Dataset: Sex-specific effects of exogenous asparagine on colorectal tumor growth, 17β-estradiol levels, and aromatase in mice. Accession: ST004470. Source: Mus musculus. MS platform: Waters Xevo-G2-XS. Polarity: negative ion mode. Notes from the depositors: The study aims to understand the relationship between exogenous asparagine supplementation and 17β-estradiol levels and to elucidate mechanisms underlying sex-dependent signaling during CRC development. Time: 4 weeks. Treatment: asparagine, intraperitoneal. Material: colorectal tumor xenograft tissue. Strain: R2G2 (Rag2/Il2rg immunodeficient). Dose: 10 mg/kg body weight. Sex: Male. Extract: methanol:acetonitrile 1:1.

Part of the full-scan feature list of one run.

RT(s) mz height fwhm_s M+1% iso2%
66 763.534 2.3e3 15 - -
66 130.058 2.1e3 23 - -
66 327.227 1.8e3 4 - -
66 653.513 1.8e3 12 46 -
66 765.543 1.6e3 6 - -
66 270.212 1.1e3 5 - -
66 199.999 9.0e2 12 - -
66 862.607 8.8e2 10 - -
66 239.161 2.8e3 2 - -
66 789.513 9.5e2 7 - -
66 270.044 8.8e2 5 - -
67 313.236 2.8e3 31 - -
67 891.633 1.4e3 14 74 -
67 675.510 1.1e3 2 - -
67 628.500 4.6e3 19 - -
67 168.101 2.1e3 17 - -
67 284.264 1.8e3 2 - -
67 726.506 1.6e3 4 - -
67 229.179 1.3e3 11 - -
67 596.518 9.9e2 10 - -
67 257.097 9.5e2 3 - -
67 790.535 9.5e2 10 - -
67 441.207 2.1e3 17 - -
67 750.529 1.5e3 10 - -
67 599.500 1.2e3 9 - -
67 305.818 1.0e3 51 - -
68 239.164 3.2e3 3 18 -
68 111.080 8.9e2 13 - -
68 778.521 1.6e3 2 - -
68 217.144 9.5e2 3 - -
68 767.500 8.8e2 2 - -
68 699.494 2.1e3 11 - -
68 728.525 1.4e3 2 62 -
68 385.151 1.2e3 26 - -
68 725.996 1.0e3 4 - -
68 759.525 9.9e2 4 - -
69 373.125 1.3e3 11 - -
69 760.516 9.6e2 10 - -
69 185.117 4.3e3 18 - -
69 826.670 1.0e3 13 - -
69 248.577 1.0e3 3 - -
69 286.100 9.5e2 12 - -
69 980.766 9.2e2 21 69 -
69 239.161 3.4e3 2 20 -
69 741.520 2.7e3 15 - -
69 248.077 2.7e3 4 32 -
69 725.491 2.1e3 4 - -
69 327.229 1.3e3 15 - -
69 800.544 9.1e2 7 - -
69 391.223 2.0e3 19 - -
69 242.182 1.2e3 5 - -
70 724.483 1.9e3 12 - -
70 373.126 1.3e3 9 - -
70 284.264 1.6e3 2 - -
70 787.499 8.9e2 3 - -
71 228.123 2.1e3 4 - -
71 135.969 1.4e3 5 - -
71 245.138 1.5e3 2 - -
71 789.507 1.1e3 16 - -
71 790.539 9.0e2 3 - -
71 374.141 1.7e3 19 - -
71 766.530 1.4e3 7 - -
71 905.615 1.1e3 19 - -
71 917.669 1.0e3 7 - -
72 419.254 4.4e3 20 23 -
72 239.164 4.1e3 2 - -
72 727.523 1.3e3 7 - -
72 762.535 2.7e3 3 - -
72 810.680 1.3e3 5 - -
72 905.624 1.1e3 8 - -
72 823.539 1.0e3 6 - -
72 358.155 1.4e3 16 - -
73 417.239 1.8e3 21 - -
73 750.521 1.8e3 2 - -
73 83.049 1.7e3 22 - -
73 427.194 1.7e3 15 - -
73 726.495 1.1e3 3 - -
73 728.528 1.1e3 10 - -
73 702.514 1.1e3 8 - -
73 617.291 9.2e2 10 - -
73 127.038 4.8e3 23 - -
73 761.532 2.1e3 10 - -
73 284.267 1.6e3 2 - -
73 248.577 1.2e3 3 - -
73 907.633 1.1e3 30 - -
73 271.081 9.4e2 4 - -
73 466.303 8.9e2 12 - -
73 371.166 3.5e3 13 26 -
73 409.207 2.9e3 7 - -
73 280.232 2.9e3 5 - -
73 405.275 1.9e3 19 - -
73 267.195 1.4e3 21 - -
74 125.034 9.2e3 16 - -
74 265.143 4.4e3 3 - -
74 233.154 1.2e3 2 - -
74 333.117 1.1e3 29 - -
74 232.027 1.0e3 9 - -
74 721.496 9.2e2 15 - -
74 601.316 3.6e3 12 33 -
74 906.628 1.9e3 18 - -
74 270.212 1.2e3 4 - -
74 764.515 1.1e3 3 - -
74 116.927 4.9e3 28 - -
74 792.491 3.9e3 16 - -
74 904.614 2.1e3 32 - -
74 906.630 2.0e3 21 - -
74 135.943 1.3e3 2 - -
74 421.267 1.1e3 17 - -
74 257.100 1.1e3 11 - -
74 243.193 4.0e3 22 15 -
74 124.006 2.0e3 12 - -
74 167.031 1.2e3 24 - -
75 701.507 2.1e3 3 - -
75 765.502 1.2e3 5 - -
75 891.644 1.1e3 5 - -
75 878.599 1.0e3 23 - -
75 789.522 9.7e2 13 - -
75 401.175 9.3e2 5 - -
75 239.164 5.2e3 12 17 -
75 357.152 6.5e3 26 - -
75 700.516 1.4e3 3 - -
75 241.071 1.1e3 4 - -
75 765.515 9.6e2 5 - -
76 135.969 1.6e3 4 - -
76 766.529 1.0e3 3 - -
76 191.054 1.9e3 16 - -
76 233.151 1.3e3 2 - -
76 822.533 1.1e3 17 - -
76 790.539 9.2e2 4 - -
76 487.276 9.1e2 3 - -
76 216.168 9.1e2 7 - -
77 146.964 2.0e3 33 - -
77 238.038 2.6e3 4 - -
77 300.037 1.3e3 16 - -
77 284.267 1.2e3 3 - -
77 206.046 1.1e3 4 - -
77 767.483 9.2e2 2 - -
77 716.519 9.0e2 16 - -
77 241.179 9.0e3 21 - -
77 858.696 1.2e3 12 - -
77 764.548 8.8e2 4 - -
78 206.013 1.1e3 4 - -
78 115.038 4.6e3 27 - -
78 280.232 2.2e3 4 - -
78 243.043 2.0e3 4 - -
78 423.174 1.7e3 8 25 -
78 235.022 1.3e3 3 - -
79 248.580 1.4e3 3 - -
79 238.035 2.4e3 2 - -
79 377.242 3.5e3 20 26 -
79 760.517 1.0e3 3 - -
79 267.195 9.2e2 7 - -
80 778.552 1.7e3 6 - -
80 315.251 2.4e3 20 22 -
80 497.165 1.3e3 27 - -
80 844.641 9.4e2 11 - -
80 235.018 1.3e3 13 - -
80 337.236 9.7e2 4 - -
80 673.477 9.0e2 12 - -
81 808.661 4.0e3 26 - -
81 792.487 3.3e3 5 - -
81 491.311 1.5e3 18 - -
81 233.151 1.3e3 15 - -
81 210.155 1.3e3 21 - -
81 761.542 3.6e3 3 55 -
81 801.561 1.9e3 26 - -
81 242.179 1.1e3 3 - -
81 853.654 9.6e2 13 - -
81 253.143 7.0e3 13 - -
81 265.143 4.5e3 3 - -
81 811.683 1.5e3 29 - -
81 921.686 1.0e3 8 - -
82 214.070 9.8e3 108 - -
82 509.264 1.7e3 20 - -
82 487.280 1.4e3 15 - -
82 871.664 2.2e3 20 68 -
82 920.690 1.8e3 11 55 -
82 135.943 1.3e3 5 - -
82 724.476 1.2e3 3 - -
82 599.496 1.1e3 24 - -
82 845.641 1.1e3 16 - -
82 924.712 8.9e2 14 - -
82 485.266 4.5e3 20 32 -
82 842.666 1.2e3 22 58 -
82 254.144 1.2e3 8 - -
82 866.667 1.0e3 11 64 -
83 265.147 4.6e3 3 - -
83 868.684 3.5e3 16 - -
83 246.005 1.5e3 3 - -
83 922.703 1.4e3 7 - -
83 760.528 1.3e3 3 - -
83 270.208 1.1e3 13 - -
83 715.487 9.1e2 10 - -
83 313.093 8.8e2 8 - -
83 171.100 8.4e3 26 - -
83 873.677 1.8e3 22 - -
83 804.579 1.1e3 5 - -
83 806.646 1.1e3 18 52 -
83 172.990 8.7e3 21 - -
83 743.485 6.6e3 13 - -
83 890.630 1.6e3 3 - -
83 700.566 1.6e3 7 - -
83 489.298 1.3e3 16 37 -
83 271.081 9.3e2 3 - -
84 870.697 2.6e3 30 - -
84 465.295 6.2e3 25 - -
84 810.678 2.7e3 30 - -
84 233.154 1.2e3 5 - -
84 889.618 1.0e3 12 - -
84 782.647 1.0e3 11 - -
84 257.074 5.0e3 2 15 -
84 869.687 1.8e3 19 - -
84 815.499 1.4e3 8 - -
84 248.580 1.1e3 3 - -
84 881.522 9.8e2 12 69 -
84 708.648 8.8e2 9 - -
85 513.270 9.4e2 2 - -
85 854.668 5.7e3 23 47 -
85 856.682 4.5e3 29 55 -
85 857.684 2.2e3 11 69 -
85 792.492 2.0e3 5 - -
85 832.493 1.9e3 20 52 -
85 828.651 1.7e3 23 62 -
85 466.301 1.5e3 25 - -
85 830.665 1.1e3 7 - -
85 242.182 1.0e3 5 - -
85 938.534 9.8e2 16 - -
85 761.532 4.3e3 38 - -
85 717.468 2.1e3 26 48 -
85 852.653 1.6e3 14 - -
85 846.651 1.0e3 16 - -
86 201.147 2.4e3 25 - -
86 586.250 1.6e3 7 - -
86 206.047 1.1e3 8 - -
86 874.677 1.0e3 6 63 -
86 715.496 9.0e2 9 - -
86 782.640 9.0e2 5 - -
86 801.558 1.8e3 3 - -
86 736.523 1.0e3 7 - -
86 789.517 9.6e2 3 - -
86 719.483 5.1e3 24 - -
86 243.196 2.8e3 6 - -
86 233.151 1.3e3 15 - -
86 304.810 1.2e3 43 - -
87 761.544 4.3e3 5 - -
87 845.649 1.1e3 9 - -
87 248.077 4.4e3 18 - -
87 239.161 2.5e3 5 - -
87 212.223 1.7e3 21 - -
87 734.533 1.2e3 4 - -
87 696.537 9.7e2 19 50 -
87 163.017 2.9e3 12 - -
87 259.117 1.3e3 20 - -
87 883.529 1.3e3 15 - -
87 711.622 1.2e3 35 - -
87 156.011 1.1e3 94 - -
87 709.609 1.0e3 10 - -
87 848.580 9.2e2 3 - -
88 436.252 4.0e3 23 - -
88 758.575 3.7e3 21 - -
88 760.518 1.3e3 9 - -
88 725.992 1.2e3 12 - -
88 766.534 9.1e2 3 - -
88 698.553 4.6e3 23 49 -
88 878.591 1.1e3 5 - -
88 172.103 1.1e3 24 - -
88 166.049 3.4e3 20 - -
88 246.104 1.9e3 7 - -
88 833.504 1.3e3 4 - -
88 248.580 9.7e2 5 - -
88 243.043 9.4e2 2 - -
89 438.269 5.7e3 23 - -
89 743.489 5.0e3 7 - -
89 136.006 3.6e3 9 - -
89 811.571 1.0e3 3 - -
89 756.562 1.0e3 10 - -
89 216.168 9.3e2 10 - -
89 734.525 9.8e2 7 - -
89 766.523 9.1e2 5 - -
90 531.265 9.2e2 6 - -
90 852.647 1.4e3 4 - -
90 726.509 1.0e3 3 - -
90 752.512 1.1e3 9 - -
90 206.012 8.9e2 4 - -
91 246.107 1.8e3 4 - -
91 937.526 1.6e3 20 61 -
91 839.587 1.0e3 8 - -
91 228.123 1.0e3 10 - -
92 744.556 7.1e3 26 - -
92 189.002 1.3e3 41 - -
92 243.193 1.6e3 3 - -
92 890.629 1.5e3 6 - -
92 833.505 1.2e3 4 - -
92 794.507 1.2e3 5 - -
92 939.551 9.8e2 5 - -
92 964.554 8.9e2 4 - -
92 811.559 1.4e3 1 55 -
92 857.510 8.9e2 4 - -
93 331.113 1.1e3 8 - -
93 844.641 1.0e3 3 - -
93 304.076 2.6e3 6 - -
94 844.648 9.5e2 8 - -
94 705.368 1.3e3 11 - -
94 495.232 1.1e3 7 - -
94 891.633 8.8e2 5 - -
95 815.496 1.2e3 3 - -
95 270.205 1.4e3 15 - -
95 858.690 1.3e3 9 - -
95 455.237 9.5e2 10 - -
95 255.118 9.2e2 5 - -
95 129.018 3.6e3 25 - -
95 409.234 3.3e3 21 22 -
95 243.196 2.0e3 4 - -
95 145.049 1.6e3 10 - -
95 332.057 1.6e3 19 - -
95 713.488 1.4e3 39 - -
95 904.606 1.4e3 6 - -
95 871.697 1.3e3 6 - -
95 403.135 1.0e3 6 - -
95 789.501 1.0e3 2 - -
95 467.311 9.0e2 32 - -
96 215.163 8.6e3 33 14 -
96 337.235 1.7e3 14 - -
96 871.706 1.4e3 8 - -
96 946.730 1.4e3 15 - -
96 944.713 1.3e3 9 - -
96 782.647 1.3e3 10 50 -
96 194.047 1.3e3 12 - -
96 439.272 1.2e3 26 - -
96 703.354 1.1e3 11 - -
96 580.353 1.1e3 3 - -
96 708.644 9.5e2 16 - -
96 307.264 9.3e2 3 - -
96 784.677 9.3e2 9 - -
96 756.553 9.2e2 8 - -
96 842.675 9.2e2 6 - -
96 487.191 8.9e3 7 24 -
96 94.979 6.1e3 79 - -
96 297.082 5.1e3 15 - -
96 497.321 3.1e3 9 33 -
96 453.184 2.6e3 11 - -
96 289.166 2.5e3 2 - -
96 552.320 2.3e3 9 37 -
96 801.560 2.2e3 18 - -
96 243.193 2.0e3 3 - -
96 701.509 1.8e3 20 - -
96 399.115 1.7e3 9 - -
96 851.590 1.6e3 4 - -
96 763.517 1.2e3 8 - -
96 107.035 1.2e3 12 - -
96 271.081 1.1e3 11 - -
96 178.048 1.1e3 13 - -
96 812.694 9.4e2 6 - -
96 326.183 9.0e2 10 - -
96 831.497 8.9e2 11 - -
96 593.170 5.6e3 9 - -
96 483.170 3.5e3 8 30 -
96 523.335 3.1e3 9 - -
96 538.171 2.1e3 8 - -
96 357.106 1.9e3 13 - -
96 323.084 1.8e3 9 - -
96 525.355 1.7e3 3 - -
96 457.253 1.4e3 10 - -
96 434.130 1.3e3 6 - -
96 327.104 1.2e3 11 - -
96 419.184 1.1e3 10 - -
96 679.355 1.1e3 10 - -
96 454.115 1.0e3 8 - -
96 413.188 9.8e2 8 - -
97 542.190 3.7e3 8 29 -
97 301.102 3.4e3 13 - -
97 169.085 2.7e3 10 - -
97 742.532 2.5e3 10 - -
97 269.247 1.5e3 22 - -
97 123.977 1.2e3 30 - -
97 297.242 1.1e3 14 - -
97 889.615 9.5e2 3 - -
97 277.057 6.0e3 6 14 -
97 181.048 5.4e3 9 - -
97 770.508 3.7e3 17 - -
97 378.136 3.6e3 9 - -
97 113.023 2.8e3 10 - -
97 353.197 2.3e3 57 - -
97 183.101 2.0e3 11 - -
97 857.686 1.9e3 10 - -
97 1017.633 1.6e3 8 - -
97 904.615 1.4e3 2 - -
97 259.117 1.3e3 20 - -
97 576.321 1.2e3 9 - -
97 323.219 1.1e3 13 - -
97 646.609 1.1e3 19 - -
97 477.282 1.1e3 19 - -
97 820.521 1.0e3 9 - -
97 545.317 9.9e2 4 - -
97 818.564 9.4e2 2 - -
97 265.147 4.8e3 12 - -
97 325.182 3.9e3 70 - -
97 280.235 3.4e3 5 - -
97 989.605 3.1e3 17 - -
97 433.134 2.9e3 11 - -
